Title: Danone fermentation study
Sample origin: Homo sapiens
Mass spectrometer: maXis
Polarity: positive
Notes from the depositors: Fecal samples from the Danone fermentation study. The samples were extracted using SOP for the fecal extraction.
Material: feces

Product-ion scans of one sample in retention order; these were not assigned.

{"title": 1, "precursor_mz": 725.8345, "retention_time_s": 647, "mz_values": [87.042,117.091,186.122,679.464,685.434,686.442,706.155,706.489,706.822,723.166,723.495,723.840,724.176,725.834], "intensity_values": [48,45,42,38,195,59,62,83,60,71,108,84,66,999]}

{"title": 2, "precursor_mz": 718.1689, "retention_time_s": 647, "mz_values": [87.042,101.095,117.092,175.129,247.838,267.180,387.234,409.265,495.828,679.456,715.484,715.818,716.151,716.489], "intensity_values": [159,353,295,206,165,273,154,174,159,174,999,899,550,532]}

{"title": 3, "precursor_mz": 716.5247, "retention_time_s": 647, "mz_values": [81.029,157.122,186.125,229.139,248.166,337.105,351.238,389.256,409.268,438.256,525.348,559.509,563.383,713.984], "intensity_values": [546,556,587,515,999,587,536,608,711,700,515,515,536,515]}

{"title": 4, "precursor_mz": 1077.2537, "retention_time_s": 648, "mz_values": [87.044,853.598,969.673,1047.735,1048.217,1052.721,1073.242,1073.749,1074.259,1074.788,1075.284,1075.568,1075.734,1077.248], "intensity_values": [78,39,34,40,33,38,140,140,133,123,113,52,758,999]}

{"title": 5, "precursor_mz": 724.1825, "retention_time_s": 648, "mz_values": [87.043,115.073,117.089,273.187,305.871,389.255,438.289,447.293,505.343,679.468,685.439,686.441,721.496,724.184], "intensity_values": [275,179,344,233,397,214,170,230,164,252,999,402,159,484]}

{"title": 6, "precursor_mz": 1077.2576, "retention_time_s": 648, "mz_values": [99.079,203.132,911.623,1047.723,1053.221,1053.680,1073.263,1073.755,1074.271,1074.768,1075.283,1075.585,1075.730,1077.255], "intensity_values": [31,27,36,34,54,29,84,116,179,105,126,45,783,999]}

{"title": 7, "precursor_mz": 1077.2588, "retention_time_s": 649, "mz_values": [87.041,117.091,726.173,737.505,853.595,1048.744,1073.265,1073.765,1074.280,1074.779,1075.284,1075.635,1075.729,1077.250], "intensity_values": [42,30,26,52,38,34,34,75,128,148,68,28,369,999]}

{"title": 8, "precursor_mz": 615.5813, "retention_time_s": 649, "mz_values": [226.954,285.029,293.703,337.106,368.160,542.004,573.376,574.362,611.903,612.402,613.341,613.406,613.523,615.585], "intensity_values": [42,20,23,56,23,23,29,28,55,75,27,39,22,999]}

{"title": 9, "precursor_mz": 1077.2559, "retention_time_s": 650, "mz_values": [87.042,621.434,737.509,795.537,1027.714,1048.756,1073.249,1073.743,1074.256,1074.779,1075.268,1075.473,1075.732,1077.252], "intensity_values": [30,27,28,34,23,33,33,70,104,118,64,25,271,999]}

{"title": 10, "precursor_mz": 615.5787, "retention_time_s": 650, "mz_values": [87.040,337.102,372.220,567.877,574.364,611.890,612.302,612.375,612.424,612.558,612.915,613.374,613.424,615.581], "intensity_values": [15,39,13,15,18,34,13,26,38,16,33,19,29,999]}

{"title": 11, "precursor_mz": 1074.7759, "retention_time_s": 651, "mz_values": [87.043,203.129,233.176,563.371,621.426,679.468,725.833,738.503,795.542,911.634,1028.708,1072.265,1073.243,1074.774], "intensity_values": [211,174,225,232,259,286,235,222,245,297,187,181,283,999]}

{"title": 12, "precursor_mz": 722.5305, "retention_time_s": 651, "mz_values": [87.044,117.090,233.176,267.181,389.250,409.267,438.286,447.291,467.314,505.337,563.374,621.418,679.456,685.434], "intensity_values": [534,568,475,524,591,558,999,925,486,701,686,553,894,936]}

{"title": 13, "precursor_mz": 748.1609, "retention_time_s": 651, "mz_values": [725.140,725.495,725.837,726.168,726.505,726.848,727.167,744.170,744.514,744.829,745.181,745.508,745.556,748.168], "intensity_values": [131,999,926,857,371,196,134,290,269,211,179,288,121,129]}

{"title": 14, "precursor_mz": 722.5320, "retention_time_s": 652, "mz_values": [87.043,117.092,157.124,233.174,305.873,325.223,389.252,409.266,447.297,467.314,496.335,496.829,563.375,685.438], "intensity_values": [622,999,610,556,796,578,566,856,753,796,560,544,568,814]}

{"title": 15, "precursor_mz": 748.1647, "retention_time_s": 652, "mz_values": [175.133,615.610,669.065,725.497,725.838,726.170,726.496,726.842,744.166,744.498,744.839,745.167,745.519,746.527], "intensity_values": [59,50,57,663,999,641,253,122,63,269,287,94,56,85]}

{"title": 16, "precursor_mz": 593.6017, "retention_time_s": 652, "mz_values": [161.117,309.326,310.311,311.315,312.321,327.338,328.340,338.341,456.035,590.063,590.402,590.747,591.399,593.598], "intensity_values": [48,211,999,326,66,196,69,58,49,53,142,62,70,415]}

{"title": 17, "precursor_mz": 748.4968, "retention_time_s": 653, "mz_values": [145.085,615.575,677.593,725.499,725.833,725.978,726.168,726.501,726.844,744.836,745.179,745.497,745.848,748.504], "intensity_values": [62,110,56,999,879,62,444,331,146,199,161,158,83,128]}

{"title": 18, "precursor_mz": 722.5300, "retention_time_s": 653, "mz_values": [99.079,117.090,157.122,175.132,233.172,273.189,325.218,363.917,409.270,447.292,467.310,505.334,679.461,685.435], "intensity_values": [536,999,591,630,505,526,589,487,591,546,507,741,584,654]}

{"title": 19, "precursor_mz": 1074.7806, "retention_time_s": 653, "mz_values": [117.090,157.117,621.419,679.463,680.466,737.520,795.539,796.538,853.588,854.583,911.631,1027.692,1071.792,1074.770], "intensity_values": [167,134,242,141,138,132,262,149,145,128,197,132,214,999]}

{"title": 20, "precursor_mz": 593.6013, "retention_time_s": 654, "mz_values": [309.325,310.268,310.311,311.313,312.324,327.338,328.342,388.292,583.392,590.058,590.400,590.740,591.405,593.598], "intensity_values": [168,25,999,183,29,221,53,37,27,26,81,41,52,730]}

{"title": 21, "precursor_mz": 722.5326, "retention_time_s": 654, "mz_values": [117.091,233.174,267.180,409.268,438.293,438.791,447.294,467.314,496.332,505.334,563.376,621.421,679.464,685.435], "intensity_values": [800,643,643,641,768,539,807,692,655,955,664,613,999,751]}

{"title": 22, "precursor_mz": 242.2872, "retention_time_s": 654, "mz_values": [85.099,86.103,99.114,106.035,170.119,171.063,173.010,176.061,240.216,242.285], "intensity_values": [131,22,20,18,21,21,21,21,14,999]}

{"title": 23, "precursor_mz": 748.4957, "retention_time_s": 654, "mz_values": [313.199,365.138,615.580,725.149,725.502,725.834,726.169,726.507,726.836,744.513,744.839,745.179,745.514,746.534], "intensity_values": [65,64,109,106,485,864,999,275,134,186,256,165,68,89]}

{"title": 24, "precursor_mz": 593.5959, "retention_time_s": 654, "mz_values": [226.953,309.328,310.241,310.310,311.315,327.336,328.305,443.327,590.072,590.404,590.514,591.073,591.448,593.598], "intensity_values": [27,179,26,999,269,203,45,31,53,85,35,40,31,867]}

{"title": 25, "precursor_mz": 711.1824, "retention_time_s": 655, "mz_values": [117.089,175.129,195.150,215.145,233.175,264.175,331.211,337.104,365.136,366.140,707.489,707.572,708.513,709.572], "intensity_values": [131,92,84,122,126,102,143,120,999,422,145,112,153,84]}

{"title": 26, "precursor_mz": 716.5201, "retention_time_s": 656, "mz_values": [81.030,99.080,117.090,175.132,186.124,244.166,247.829,286.863,305.870,389.251,409.263,438.286,447.289,679.457], "intensity_values": [466,528,600,679,614,512,859,547,536,541,584,999,638,558]}

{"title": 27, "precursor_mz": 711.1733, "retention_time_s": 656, "mz_values": [87.045,99.078,117.090,215.149,233.177,365.135,366.142,367.137,621.426,707.485,707.578,707.864,708.573,709.598], "intensity_values": [167,210,346,197,219,999,707,160,174,181,357,165,208,221]}

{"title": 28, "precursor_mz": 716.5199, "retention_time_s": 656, "mz_values": [115.074,117.090,175.133,233.174,325.223,409.266,438.286,447.292,467.309,467.814,496.330,496.833,525.354,554.373], "intensity_values": [585,781,862,931,940,856,647,999,961,576,977,607,600,622]}

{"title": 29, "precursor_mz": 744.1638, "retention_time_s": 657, "mz_values": [87.043,255.156,258.164,337.107,487.318,664.947,725.499,725.835,726.169,726.488,726.832,740.500,742.513,744.165], "intensity_values": [73,86,90,163,75,71,871,999,325,86,81,113,434,791]}

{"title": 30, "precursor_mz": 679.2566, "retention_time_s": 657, "mz_values": [226.949,283.279,337.105,338.111,339.113,365.052,365.135,366.140,551.327,663.461,676.780,677.409], "intensity_values": [23,20,482,80,21,25,999,255,22,42,23,144]}

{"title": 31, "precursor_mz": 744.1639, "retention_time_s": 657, "mz_values": [87.042,99.080,157.120,615.589,725.166,725.496,725.837,726.167,726.506,726.835,740.153,741.522,742.508,744.168], "intensity_values": [156,62,58,64,70,999,719,359,230,79,59,66,200,829]}

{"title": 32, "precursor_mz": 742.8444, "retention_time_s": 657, "mz_values": [87.043,101.071,200.117,226.947,337.100,365.140,725.498,725.829,726.172,726.516,740.167,741.176,741.222,742.839], "intensity_values": [572,175,189,267,286,256,999,709,564,204,208,382,182,672]}

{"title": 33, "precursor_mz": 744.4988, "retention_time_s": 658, "mz_values": [81.029,87.044,337.096,475.288,583.392,725.499,725.834,726.166,726.501,726.841,742.505,742.838,742.973,744.502], "intensity_values": [197,109,72,65,61,814,856,520,213,135,83,170,66,999]}

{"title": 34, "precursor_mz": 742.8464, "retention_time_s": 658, "mz_values": [81.029,87.042,200.118,229.143,258.166,337.103,371.240,725.498,725.819,726.158,739.261,741.196,741.307,742.849], "intensity_values": [221,835,349,361,333,201,249,999,574,405,229,293,249,983]}

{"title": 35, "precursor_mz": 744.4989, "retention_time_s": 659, "mz_values": [87.042,226.946,287.188,337.110,640.418,725.493,725.833,726.163,726.496,726.828,741.469,742.489,742.853,744.498], "intensity_values": [80,38,43,54,47,523,775,566,155,41,54,88,207,999]}

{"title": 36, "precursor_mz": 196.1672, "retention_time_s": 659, "mz_values": [99.074,109.048,119.854,137.133,140.010,154.125,155.139,156.142,196.169], "intensity_values": [129,69,91,53,97,82,380,57,999]}

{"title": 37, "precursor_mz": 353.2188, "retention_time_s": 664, "mz_values": [148.088,189.114,230.139,231.136,254.141,271.163,272.153,272.888,276.893,288.332,296.154,304.929,311.190,353.216], "intensity_values": [368,58,999,121,49,51,60,36,42,42,48,52,45,59]}

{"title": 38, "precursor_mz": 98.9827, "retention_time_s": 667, "mz_values": [77.999,80.967,86.987,87.003,88.003,88.999,90.948,96.007,97.007,97.028,97.096,98.983], "intensity_values": [20,9,13,46,25,8,44,109,100,15,8,999]}

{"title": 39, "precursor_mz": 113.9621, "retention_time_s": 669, "mz_values": [90.946,100.941,108.011,108.957,113.962], "intensity_values": [514,69,18,105,999]}

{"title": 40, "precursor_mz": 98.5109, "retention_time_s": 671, "mz_values": [77.997,81.958,86.981,87.002,88.007,89.004,90.945,93.943,96.007,97.008], "intensity_values": [153,24,23,999,56,51,39,29,577,96]}

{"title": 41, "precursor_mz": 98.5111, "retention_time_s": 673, "mz_values": [77.995,87.003,87.989,88.002,88.950,90.005,90.058,90.944,92.944,95.010,96.008], "intensity_values": [109,999,76,109,33,31,67,76,29,138,823]}

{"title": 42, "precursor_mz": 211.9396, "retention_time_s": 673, "mz_values": [84.957,105.033,149.058,150.065,170.914,179.040,180.910,188.925,193.925,198.015,202.026,206.938,209.931,211.939], "intensity_values": [119,999,890,372,167,109,109,419,276,150,109,259,133,856]}

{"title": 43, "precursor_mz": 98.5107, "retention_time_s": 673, "mz_values": [77.998,79.000,80.972,86.006,87.003,87.044,87.086,88.004,89.001,90.945,92.987,96.009], "intensity_values": [79,82,100,69,939,45,50,171,55,182,82,999]}

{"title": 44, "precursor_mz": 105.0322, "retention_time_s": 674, "mz_values": [95.049,95.107,97.011,105.031], "intensity_values": [52,43,96,999]}

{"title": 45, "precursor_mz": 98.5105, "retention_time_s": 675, "mz_values": [77.998,80.969,87.002,88.000,90.946,92.947,95.009,95.978,96.008,96.133,97.009], "intensity_values": [183,43,999,22,64,38,72,26,932,28,72]}

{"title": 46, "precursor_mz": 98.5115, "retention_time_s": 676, "mz_values": [80.973,86.005,87.003,88.003,90.948,96.007], "intensity_values": [43,63,999,48,74,648]}

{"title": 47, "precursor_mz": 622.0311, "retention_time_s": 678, "mz_values": [125.988,128.974,189.958,242.843,268.984,368.792,391.988,421.194,538.717,539.992,547.791,552.180,584.213,622.031], "intensity_values": [64,69,85,66,71,102,90,76,88,123,69,74,69,999]}

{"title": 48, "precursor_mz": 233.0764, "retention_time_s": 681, "mz_values": [105.034,123.969,133.976,170.913,186.931,188.934,191.939,201.920,208.933,211.940,218.080,220.883,229.960,233.077], "intensity_values": [149,103,74,134,157,77,141,80,80,229,131,85,90,999]}

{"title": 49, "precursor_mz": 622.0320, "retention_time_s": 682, "mz_values": [98.981,106.038,168.000,250.914,265.938,289.947,331.950,353.269,437.743,477.995,478.995,522.871,540.007,622.028], "intensity_values": [54,84,51,59,42,73,93,46,45,117,66,51,107,999]}

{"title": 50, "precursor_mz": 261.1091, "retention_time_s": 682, "mz_values": [95.049,105.010,133.062,136.928,195.956,214.936,220.925,227.869,227.888,237.059,242.913,245.920,256.938,261.110], "intensity_values": [59,70,62,75,70,145,88,67,93,67,88,62,80,999]}

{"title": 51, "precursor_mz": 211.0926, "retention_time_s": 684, "mz_values": [99.047,105.034,106.036,117.089,119.090,143.998,149.026,149.058,150.060,162.969,170.915,187.928,188.924,202.091], "intensity_values": [56,724,89,39,58,44,39,999,201,39,96,41,102,41]}

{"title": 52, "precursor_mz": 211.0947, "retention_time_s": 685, "mz_values": [77.037,105.033,106.039,109.950,149.059,150.064,151.100,170.913,186.930,188.923,192.930,193.934,194.908,195.941], "intensity_values": [28,567,48,65,999,72,58,108,34,69,29,69,35,45]}

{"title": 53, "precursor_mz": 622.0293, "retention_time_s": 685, "mz_values": [91.051,149.061,226.939,227.961,296.933,329.956,393.983,434.976,455.977,473.773,477.979,540.009,541.006,622.028], "intensity_values": [58,50,50,50,71,61,148,58,48,50,96,98,54,999]}

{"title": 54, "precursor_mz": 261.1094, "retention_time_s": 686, "mz_values": [130.998,147.182,160.936,165.131,172.955,202.975,203.932,208.969,214.934,225.147,237.012,245.227,258.914,261.109], "intensity_values": [39,31,36,37,37,45,39,34,37,31,45,44,36,999]}

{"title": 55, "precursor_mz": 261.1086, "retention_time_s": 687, "mz_values": [143.100,151.100,161.035,172.960,186.939,213.982,218.904,225.922,230.914,238.941,242.880,248.989,251.933,261.111], "intensity_values": [51,59,71,49,54,47,51,69,127,54,76,81,73,999]}

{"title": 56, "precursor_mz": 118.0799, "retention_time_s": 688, "mz_values": [87.005,94.942,115.961], "intensity_values": [384,999,205]}

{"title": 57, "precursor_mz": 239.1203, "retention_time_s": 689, "mz_values": [105.030,116.873,117.087,123.042,163.074,170.908,171.902,178.949,188.925,193.928,211.937,216.923,217.961,227.944], "intensity_values": [438,113,89,92,999,95,83,227,104,141,147,101,98,104]}

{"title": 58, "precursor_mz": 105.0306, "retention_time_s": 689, "mz_values": [77.035,95.049,105.032], "intensity_values": [158,145,999]}

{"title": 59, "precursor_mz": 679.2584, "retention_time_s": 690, "mz_values": [89.034,105.032,163.071,336.964,337.107,338.108,365.137,366.137,367.149,506.841,522.683,532.236,614.096,619.341], "intensity_values": [45,41,67,69,536,141,999,226,65,60,50,74,62,43]}

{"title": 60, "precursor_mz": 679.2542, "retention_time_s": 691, "mz_values": [83.024,149.058,301.204,337.104,338.114,353.939,365.136,366.143,419.774,534.478,550.862,560.893,628.926,667.679], "intensity_values": [64,64,48,519,46,48,999,165,54,60,54,50,48,56]}

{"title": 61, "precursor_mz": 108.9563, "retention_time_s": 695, "mz_values": [77.997,82.997,86.004,87.004,96.008,97.018,99.009,105.013], "intensity_values": [254,90,132,400,999,132,127,231]}

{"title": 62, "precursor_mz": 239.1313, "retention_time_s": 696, "mz_values": [105.033,127.013,129.055,159.966,163.074,164.079,166.091,171.921,191.137,193.928,196.958,198.908,211.938,215.930], "intensity_values": [553,74,74,74,999,266,82,104,74,107,77,112,164,74]}

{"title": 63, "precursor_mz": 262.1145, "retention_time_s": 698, "mz_values": [122.107,161.089,172.951,208.887,209.155,211.914,232.830,234.917,237.907,238.871,239.902,240.056,250.794,258.990], "intensity_values": [490,431,313,411,451,490,411,548,627,333,372,999,333,372]}

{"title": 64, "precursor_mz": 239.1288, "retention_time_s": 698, "mz_values": [99.077,105.009,105.034,106.037,130.944,133.083,163.073,193.929,205.020,211.941,212.983,216.920,232.984,233.922], "intensity_values": [84,84,427,145,109,84,999,116,112,145,122,170,116,122]}

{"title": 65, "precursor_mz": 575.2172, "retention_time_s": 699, "mz_values": [105.033,109.065,233.077,261.106,308.883,322.805,337.103,364.197,365.136,367.138,432.278,479.814,488.942,537.515], "intensity_values": [113,106,82,315,75,75,999,79,647,120,82,82,79,106]}

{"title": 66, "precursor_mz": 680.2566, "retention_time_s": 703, "mz_values": [135.083,243.111,337.104,338.114,365.137,366.132,367.149,374.809,420.784,479.585,499.018,628.846,666.549,670.822], "intensity_values": [63,68,703,115,999,98,49,79,45,52,54,52,56,44]}

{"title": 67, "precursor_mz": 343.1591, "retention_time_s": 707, "mz_values": [101.117,105.031,163.074,164.078,248.948,256.842,258.015,279.100,279.880,284.043,318.895], "intensity_values": [28,354,999,161,24,21,21,24,21,37,29]}

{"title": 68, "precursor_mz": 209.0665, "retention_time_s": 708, "mz_values": [85.063,99.041,105.031,123.044,124.080,137.093,138.097,149.059,150.068,165.118,180.043,184.928,185.937,190.965], "intensity_values": [79,82,293,69,85,98,123,999,82,76,151,107,98,76]}

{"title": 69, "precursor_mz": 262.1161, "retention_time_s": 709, "mz_values": [118.918,148.986,154.943,164.078,166.996,197.225,199.145,204.909,209.855,238.005,238.927,243.009], "intensity_values": [421,473,999,298,403,386,298,386,403,421,473,403]}

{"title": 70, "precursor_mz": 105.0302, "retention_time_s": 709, "mz_values": [77.037,97.009,105.032], "intensity_values": [185,101,999]}

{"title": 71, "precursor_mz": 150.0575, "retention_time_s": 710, "mz_values": [93.953,104.010,105.032,105.071,106.034,108.914,108.959,108.986,131.973,131.999,140.943], "intensity_values": [76,62,999,59,184,65,46,51,51,57,62]}

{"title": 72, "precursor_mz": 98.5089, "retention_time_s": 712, "mz_values": [74.951,80.965,87.001,87.085,90.944,92.000,96.008], "intensity_values": [195,177,914,219,189,225,999]}

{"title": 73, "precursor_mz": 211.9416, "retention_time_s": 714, "mz_values": [84.960,97.098,105.000,105.032,125.096,136.121,149.059,150.065,161.998,168.897,182.997,196.129,200.112,211.942], "intensity_values": [30,29,32,473,34,35,999,137,32,34,33,30,56,78]}

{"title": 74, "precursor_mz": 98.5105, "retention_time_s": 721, "mz_values": [77.996,82.062,87.002,88.003,90.944,96.007], "intensity_values": [276,250,729,197,191,999]}

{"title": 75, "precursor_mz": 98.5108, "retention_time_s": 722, "mz_values": [87.002,96.002], "intensity_values": [999,627]}

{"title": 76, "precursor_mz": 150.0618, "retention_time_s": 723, "mz_values": [78.039,104.008,105.032,106.036,126.994,128.015,131.951,132.046,139.012,150.061], "intensity_values": [88,82,999,160,88,61,92,68,71,721]}

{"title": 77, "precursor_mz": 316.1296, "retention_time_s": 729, "mz_values": [105.032,149.058,150.062], "intensity_values": [102,999,101]}

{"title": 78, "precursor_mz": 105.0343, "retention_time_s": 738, "mz_values": [77.036,95.048,105.033], "intensity_values": [305,108,999]}

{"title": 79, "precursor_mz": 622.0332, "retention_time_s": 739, "mz_values": [129.091,149.056,197.121,229.920,289.942,290.948,371.965,496.025,522.713,527.346,546.852,559.573,585.705,622.024], "intensity_values": [62,111,69,58,71,60,88,60,66,64,75,60,73,999]}

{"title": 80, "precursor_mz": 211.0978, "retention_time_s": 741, "mz_values": [95.048,99.038,105.031,123.041,149.034,149.058,150.032,150.069,164.056,173.008,179.001,188.916,197.015,206.931], "intensity_values": [36,54,459,54,126,999,46,46,51,36,46,59,46,41]}

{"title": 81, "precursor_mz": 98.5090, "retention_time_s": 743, "mz_values": [79.016,87.003,88.017,95.982,96.009], "intensity_values": [86,489,70,75,999]}

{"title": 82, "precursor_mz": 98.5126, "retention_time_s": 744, "mz_values": [87.002,88.023,90.946,96.006], "intensity_values": [999,65,151,677]}

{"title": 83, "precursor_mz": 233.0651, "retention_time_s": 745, "mz_values": [102.027,105.034,157.085,162.900,170.885,170.908,188.922,207.135,208.932,209.066,211.943,215.022,218.052,221.034], "intensity_values": [196,794,205,205,312,321,223,339,205,999,464,990,303,285]}

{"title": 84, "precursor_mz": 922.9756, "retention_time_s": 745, "mz_values": [229.922,245.936,247.929,250.912,321.929,341.929,433.937,453.948,545.957,565.961,677.972,678.977,789.988,791.000], "intensity_values": [120,106,276,226,196,91,105,260,104,359,588,130,999,198]}

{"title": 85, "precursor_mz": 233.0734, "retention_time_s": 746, "mz_values": [105.034,163.077,178.999,187.925,188.920,195.905,197.012,209.056,209.949,211.933,213.986,215.105,221.932,227.962], "intensity_values": [999,210,305,105,110,170,125,315,165,115,175,140,150,120]}

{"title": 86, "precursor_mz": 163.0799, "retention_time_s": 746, "mz_values": [84.959,95.016,105.031,106.033,117.978,135.086,139.953,144.083], "intensity_values": [77,84,999,84,68,77,74,118]}

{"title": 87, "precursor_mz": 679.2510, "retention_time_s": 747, "mz_values": [254.964,337.051,337.105,338.102,339.113,365.133,366.136,537.206,544.917,562.339,591.492,619.410,646.455,665.656], "intensity_values": [62,82,510,121,72,999,220,40,35,40,44,35,44,40]}

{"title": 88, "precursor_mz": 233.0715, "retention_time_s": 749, "mz_values": [105.032,162.899,164.081,185.082,188.926,192.981,193.915,197.005,209.035,209.065,211.938,215.023,217.116,218.077], "intensity_values": [999,494,443,350,360,258,237,371,288,237,618,608,268,422]}

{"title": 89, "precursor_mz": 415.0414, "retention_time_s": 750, "mz_values": [149.059,194.975,201.879,239.002,265.008,267.935,283.022,314.870,327.953,384.814,387.057,389.820,390.027,415.042], "intensity_values": [999,92,124,115,88,79,115,75,108,92,128,111,98,498]}

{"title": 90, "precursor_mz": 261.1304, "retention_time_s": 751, "mz_values": [136.926,154.943,180.989,185.011,197.008,210.926,227.168,236.942,238.273,248.879,254.955], "intensity_values": [428,428,326,550,591,550,999,917,632,326,367]}

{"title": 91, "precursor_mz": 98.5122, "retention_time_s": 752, "mz_values": [77.998,85.985,87.002,87.062,96.008], "intensity_values": [60,82,799,82,999]}
